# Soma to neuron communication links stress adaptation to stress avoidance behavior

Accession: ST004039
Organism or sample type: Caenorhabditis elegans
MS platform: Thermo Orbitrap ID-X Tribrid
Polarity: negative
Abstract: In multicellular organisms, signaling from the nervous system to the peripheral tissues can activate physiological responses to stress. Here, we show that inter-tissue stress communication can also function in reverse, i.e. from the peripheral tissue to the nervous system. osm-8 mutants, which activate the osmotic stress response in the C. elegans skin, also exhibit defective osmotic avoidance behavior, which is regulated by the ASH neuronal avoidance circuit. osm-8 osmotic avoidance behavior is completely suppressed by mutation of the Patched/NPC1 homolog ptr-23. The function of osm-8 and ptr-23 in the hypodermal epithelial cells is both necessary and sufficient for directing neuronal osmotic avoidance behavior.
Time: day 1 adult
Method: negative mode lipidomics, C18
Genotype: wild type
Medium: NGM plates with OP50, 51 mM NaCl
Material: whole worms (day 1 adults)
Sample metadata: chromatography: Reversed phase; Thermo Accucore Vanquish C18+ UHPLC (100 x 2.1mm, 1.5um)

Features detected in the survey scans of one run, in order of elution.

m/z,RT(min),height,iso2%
381.3370,19.46,8.8e4,-
383.2799,19.46,6.8e4,-
978.7879,19.48,2.3e5,-
1497.9809,19.48,9.3e4,-
1019.7858,19.48,7.9e4,-
260.1218,19.48,6.7e4,-
942.7483,19.48,6.4e4,-
329.1968,19.48,6.3e4,-
256.1997,19.48,5.9e4,-
680.6549,19.51,2.1e5,-
710.6314,19.51,5.7e4,-
842.6631,19.53,3.6e5,-
725.6412,19.53,3.4e5,-
973.7699,19.53,2.8e5,-
662.6428,19.53,1.9e5,-
313.0783,19.53,1.7e5,-
489.2700,19.53,9.1e4,-
949.7679,19.53,8.3e4,-
373.1500,19.53,6.9e4,-
447.2596,19.53,5.6e4,-
369.1551,19.53,5.6e4,-
309.2797,19.53,5.5e4,-
591.3383,19.53,5.4e4,-
787.6771,19.56,5.8e5,-
726.6883,19.56,2.8e5,-
760.6583,19.56,2.8e5,-
866.7057,19.56,2.0e5,-
535.2758,19.56,8.2e4,-
505.2651,19.56,6.7e4,-
261.1341,19.56,6.4e4,-
953.7444,19.56,5.6e4,-
501.3065,19.56,5.4e4,-
761.4934,19.58,1.5e5,-
311.1862,19.58,1.3e5,-
287.1862,19.58,8.8e4,-
945.7750,19.61,3.1e5,-
679.5876,19.61,1.9e5,-
980.8033,19.61,1.6e5,-
676.6242,19.61,7.9e4,-
930.7472,19.61,7.5e4,-
723.6140,19.63,3.8e5,-
992.8038,19.63,3.3e5,-
957.7744,19.63,1.5e5,-
299.2015,19.63,6.9e4,-
774.5013,19.66,1.6e5,-
301.2171,19.66,7.4e4,-
994.7828,19.68,5.2e5,29
987.7857,19.68,2.2e5,-
968.7661,19.68,2.2e5,-
346.2595,19.68,1.3e5,-
1022.8120,19.68,1.1e5,-
583.5125,19.68,1.0e5,-
856.6788,19.71,5.7e5,-
905.7440,19.71,1.1e5,-
1032.7985,19.71,1.1e5,-
967.7590,19.71,9.7e4,-
257.2397,19.71,7.1e4,-
1006.8189,19.71,5.7e4,-
281.1394,19.71,5.1e4,-
798.7181,19.73,3.4e5,-
493.4985,19.73,2.5e5,-
975.7857,19.73,1.9e5,-
285.2710,19.73,1.3e5,-
972.7934,19.73,8.4e4,-
283.2560,19.73,6.8e4,-
963.7804,19.73,6.6e4,-
271.2277,19.73,6.6e4,-
968.8033,19.76,2.7e5,-
933.7749,19.76,2.3e5,-
313.0783,19.76,2.1e5,-
943.7591,19.76,2.1e5,-
994.8183,19.76,1.6e5,26
1044.7981,19.76,1.4e5,-
311.2954,19.76,9.8e4,-
271.1550,19.76,8.8e4,-
907.7591,19.76,8.5e4,-
917.7445,19.76,8.3e4,-
912.4849,19.79,4.2e5,-
737.6294,19.79,2.9e5,-
1020.7980,19.79,1.6e5,-
537.3464,19.79,1.2e5,-
297.2797,19.79,1.2e5,-
694.6704,19.79,1.2e5,-
463.3277,19.79,9.6e4,-
391.2883,19.79,7.9e4,-
295.2277,19.79,5.9e4,-
403.2697,19.79,5.4e4,-
766.6920,19.81,5.1e5,-
290.9686,19.81,1.6e5,-
369.2827,19.81,1.1e5,-
277.1807,19.81,1.1e5,-
706.6702,19.81,9.0e4,-
465.3069,19.84,3.6e5,17
919.7598,19.84,1.3e5,-
711.6135,19.84,9.1e4,-
981.7741,19.84,8.2e4,-
365.2669,19.86,1.6e5,-
870.6942,19.86,1.5e5,-
989.8011,19.89,1.5e5,-
283.2541,19.89,5.6e4,-
931.7594,19.91,1.6e5,-
313.2382,19.91,1.0e5,-
921.7742,19.91,8.9e4,-
468.2812,19.91,6.3e4,-
1036.8268,19.91,5.7e4,-
996.7983,19.94,5.2e5,27
959.7903,19.94,3.8e5,-
1006.8189,19.94,1.3e5,-
417.3217,19.94,1.2e5,-
971.7896,19.94,1.2e5,-
389.2910,19.94,8.4e4,-
877.7126,19.94,7.7e4,-
283.2745,19.94,5.8e4,-
972.6918,19.96,1.4e5,-
1017.8062,19.96,1.1e5,-
269.1756,19.96,9.5e4,-
978.7864,19.96,7.5e4,-
325.1655,19.99,1.0e5,-
903.7280,19.99,7.3e4,-
982.8168,19.99,5.9e4,-
907.7597,19.99,5.9e4,-
1034.8139,20.01,1.1e5,-
1001.8011,20.01,9.3e4,-
341.9656,20.01,7.6e4,-
385.3139,20.01,7.2e4,-
905.7210,20.01,5.9e4,-
977.7954,20.01,5.1e4,-
768.7080,20.04,4.9e5,11
1008.8328,20.04,9.1e4,-
865.7127,20.04,5.4e4,-
947.7905,20.07,3.2e5,25
973.8061,20.07,2.7e5,-
313.0783,20.07,1.7e5,-
891.7284,20.07,1.1e5,-
985.8050,20.07,7.8e4,-
750.6970,20.07,6.3e4,-
1022.8141,20.09,3.1e5,31
986.7076,20.09,1.2e5,-
867.7064,20.09,6.6e4,-
1003.8163,20.12,7.9e4,-
283.2726,20.12,5.2e4,-
390.3126,20.14,4.1e5,-
507.5142,20.14,1.7e5,-
751.6448,20.14,8.9e4,-
997.8367,20.14,8.6e4,-
943.7600,20.14,7.2e4,-
829.6915,20.14,7.0e4,-
948.6916,20.14,6.4e4,-
521.5299,20.14,5.9e4,-
992.8032,20.17,4.4e5,-
961.8058,20.17,1.8e5,20
782.7234,20.17,1.7e5,-
701.5935,20.17,6.7e4,-
314.0097,20.17,6.2e4,-
935.7904,20.19,1.2e5,-
971.7900,20.19,1.1e5,-
391.3055,20.19,7.0e4,-
879.7283,20.19,5.3e4,-
1010.8139,20.22,3.2e5,27
399.3295,20.22,5.3e4,-
994.8185,20.24,4.0e5,-
881.4751,20.24,3.7e5,-
1018.8188,20.24,1.4e5,-
775.6119,20.24,1.3e5,-
893.7210,20.24,1.0e5,-
974.7077,20.24,6.7e4,-
980.8032,20.27,2.1e5,-
263.9496,20.27,8.8e4,-
843.7071,20.27,6.0e4,-
1037.8331,20.27,5.3e4,-
905.7437,20.29,1.3e5,102
969.7751,20.29,1.1e5,-
987.8213,20.29,1.0e5,-
353.1965,20.32,5.8e4,-
931.7596,20.35,8.8e4,-
983.8224,20.35,6.4e4,-
975.8217,20.39,1.8e5,-
1008.8348,20.39,1.7e5,-
919.7599,20.39,7.8e4,62
982.8177,20.41,1.1e5,-
895.7376,20.43,6.0e4,-
831.7074,20.48,6.1e4,-
996.8337,20.49,4.4e5,26
1008.8346,20.55,8.3e4,-
263.9397,20.57,7.0e4,-
909.5061,20.59,1.0e5,-
968.5472,20.59,6.4e4,-
933.7751,20.59,5.7e4,59
793.6919,20.59,5.2e4,-
949.7485,20.63,1.7e5,22
975.7642,20.65,5.7e4,-
932.8272,20.68,8.6e4,29
963.7640,20.69,9.2e4,-
937.7477,20.71,6.7e4,-
925.7486,20.71,5.3e4,30
937.7711,20.74,9.8e4,-
938.7755,20.77,6.7e4,-
951.7641,20.78,7.5e4,-
913.7491,20.85,5.9e4,-
977.7797,20.86,8.1e4,38
927.7644,20.89,9.1e4,23
953.7799,20.92,5.1e4,-
287.9898,20.95,7.9e4,-
901.7487,20.98,7.0e4,-
965.8022,21.02,1.1e5,-
915.7644,21.02,1.2e5,23
962.5941,21.07,2.3e5,18
929.7800,21.08,1.1e5,23
955.7952,21.10,5.1e4,26
917.7800,21.15,6.0e4,21
993.8326,21.19,1.2e5,24
943.7956,21.22,1.3e5,26
990.6255,21.26,1.5e5,18
957.8109,21.26,9.8e4,25
931.7957,21.30,6.5e4,-
945.8111,21.32,5.7e4,28
1021.8639,21.36,8.2e4,26
287.9857,21.36,6.0e4,-
971.8266,21.39,1.2e5,28
1018.6569,21.41,1.2e5,19
959.8271,21.46,8.0e4,26
287.9859,21.47,5.4e4,-
288.9942,21.54,5.3e5,-
293.1756,21.55,3.6e5,-
350.0095,21.55,2.0e5,-
1046.6883,21.56,9.5e4,23
289.0341,21.56,8.0e4,-
286.0360,21.56,6.3e4,-
289.9924,21.59,1.7e5,-
310.2022,21.60,2.1e5,-
305.9867,21.60,7.6e4,-
285.9996,21.60,3.3e5,-
289.0303,21.62,1.1e5,-
432.9532,21.62,9.8e4,-
288.9978,21.63,3.2e5,-
289.9981,21.65,1.6e5,-
311.1862,21.65,1.2e5,-
288.0024,21.65,5.6e4,-
283.2552,21.69,5.6e4,-
474.9638,21.70,5.8e4,-
263.9496,21.71,2.1e5,-
1222.0425,21.71,7.8e4,36
265.9467,21.74,7.0e4,-
1018.8641,21.78,5.3e4,-
283.2550,21.84,6.7e4,-
1304.1660,21.85,1.7e5,50
292.1916,21.85,9.9e4,-
341.9656,21.86,1.0e5,-
1307.1364,21.86,5.2e4,69
1250.0737,21.87,1.0e5,-
391.3145,21.87,6.6e4,-
1251.0771,21.90,7.2e4,21
372.9714,21.91,6.5e4,-
285.2711,21.93,1.2e5,-
290.9686,21.94,3.0e5,-
283.2549,21.97,6.7e4,-
283.2745,21.97,6.2e4,-
311.2954,22.06,9.1e4,-
257.2398,22.10,6.5e4,-
417.3218,22.11,1.4e5,-
283.2553,22.14,7.6e4,-
369.2827,22.15,7.8e4,-
391.3056,22.19,7.5e4,-
301.2171,22.22,6.9e4,-
385.3140,22.29,6.4e4,-
283.2549,22.29,5.6e4,-
507.3539,22.35,1.1e5,-
283.2546,22.35,6.6e4,-
346.2595,22.44,1.6e5,-
283.2560,22.51,6.5e4,-
311.1685,22.57,5.2e4,-
283.2563,22.62,7.5e4,-
325.1841,22.77,5.2e4,-
265.1479,22.78,5.3e4,-
299.2015,22.79,9.4e4,-
283.2550,22.82,5.6e4,-
283.2546,23.05,5.4e4,-
283.2548,23.29,5.4e4,-
277.1807,23.31,1.4e5,-
283.2546,23.35,5.1e4,-
283.2558,23.43,5.2e4,-
463.3455,23.57,6.1e4,-
389.2916,23.68,8.2e4,-
283.2554,23.69,6.1e4,-
283.2550,23.82,5.4e4,-
283.2547,23.88,5.4e4,-
283.2550,23.95,5.8e4,-
451.3245,23.98,9.2e4,-
283.2559,24.10,5.4e4,-
387.9556,24.17,5.9e4,-
292.0249,24.38,7.4e4,-
265.0480,24.50,1.4e5,-
283.2559,24.51,5.5e4,-
366.2703,24.75,7.6e4,-
419.2387,25.38,5.9e4,-
337.2359,25.40,1.6e5,-
365.2670,25.44,2.9e5,-
683.1005,25.63,7.6e4,-
365.9558,25.66,5.6e4,-
367.0383,25.76,1.7e5,-
283.2559,25.80,5.6e4,-
362.9813,25.85,8.6e4,-
280.9785,25.94,8.1e4,-
390.0003,26.00,1.5e5,-
285.0355,26.04,1.4e5,-
447.2699,26.11,9.7e4,-
307.9975,26.15,9.6e4,-
449.0414,26.33,1.3e5,-
369.9970,26.33,1.1e5,-
531.0445,26.33,8.5e4,-
636.0097,26.33,8.5e4,-
613.0478,26.33,6.1e4,-
255.0484,26.33,6.1e4,-
444.9843,26.33,5.8e4,-
526.9877,26.33,5.3e4,-
715.0379,26.35,4.3e5,-
373.0102,26.35,2.1e5,-
797.0407,26.35,2.1e5,-
481.9823,26.35,1.9e5,-
291.0073,26.35,1.8e5,-
317.9766,26.35,1.7e5,-
455.0134,26.35,1.6e5,-
537.0164,26.35,1.5e5,-
299.0061,26.35,1.2e5,-
472.0034,26.35,1.2e5,-
399.9792,26.35,1.2e5,-
447.2233,26.35,1.0e5,-
403.0207,26.35,9.2e4,-
701.0223,26.35,8.6e4,-
350.1606,26.35,8.5e4,-
554.0065,26.35,8.2e4,-
463.0121,26.35,8.2e4,-
619.0195,26.35,8.1e4,-
567.0062,26.35,8.0e4,-
485.0238,26.35,7.7e4,-
321.0179,26.35,6.5e4,-
433.2440,26.35,6.3e4,-
491.2494,26.35,5.9e4,-
463.2182,26.35,5.9e4,-
563.9857,26.35,5.5e4,-
489.2339,26.35,5.2e4,-
757.0260,26.37,2.6e5,-
675.0230,26.37,2.2e5,-
480.9847,26.37,1.6e5,-
398.9817,26.37,1.5e5,-
391.1970,26.37,1.5e5,-
316.9788,26.37,1.4e5,-
839.0286,26.37,1.4e5,-
407.1920,26.37,1.3e5,-
402.9998,26.37,1.1e5,-
465.2339,26.37,9.5e4,-
461.2390,26.37,9.2e4,-
415.2334,26.37,9.2e4,-
485.0030,26.37,9.2e4,-
381.0090,26.37,9.0e4,-
379.1971,26.37,8.2e4,-
449.2389,26.37,7.7e4,-
395.1919,26.37,7.0e4,-
562.9879,26.37,6.9e4,-
493.2653,26.37,6.5e4,-
437.2389,26.37,6.3e4,-
459.2596,26.37,6.0e4,-
481.2289,26.37,5.8e4,-
400.9768,26.37,5.6e4,-
451.2182,26.37,5.6e4,-
283.0286,26.37,5.6e4,-
318.9744,26.37,5.5e4,-
482.9797,26.37,5.4e4,-
493.2288,26.37,5.3e4,-
593.0203,26.40,2.7e5,-
511.0171,26.40,1.4e5,-
841.0019,26.40,1.2e5,-
446.9541,26.45,1.3e5,-
345.0153,26.45,8.5e4,-
427.0184,26.45,8.1e4,-
509.0215,26.45,6.2e4,-
610.9601,26.45,5.4e4,-
364.9510,26.46,1.9e5,-
410.9871,26.46,5.3e4,-
260.8732,26.47,8.7e4,-
528.9571,26.47,8.3e4,-
282.9481,26.48,3.2e5,-
276.8744,26.48,6.8e4,-
342.8761,26.49,6.1e4,-
719.4654,26.49,5.4e4,-
272.8831,26.50,5.9e4,-
256.8655,26.50,5.8e4,-
283.0285,26.56,1.0e5,-
288.0305,26.65,6.1e4,-
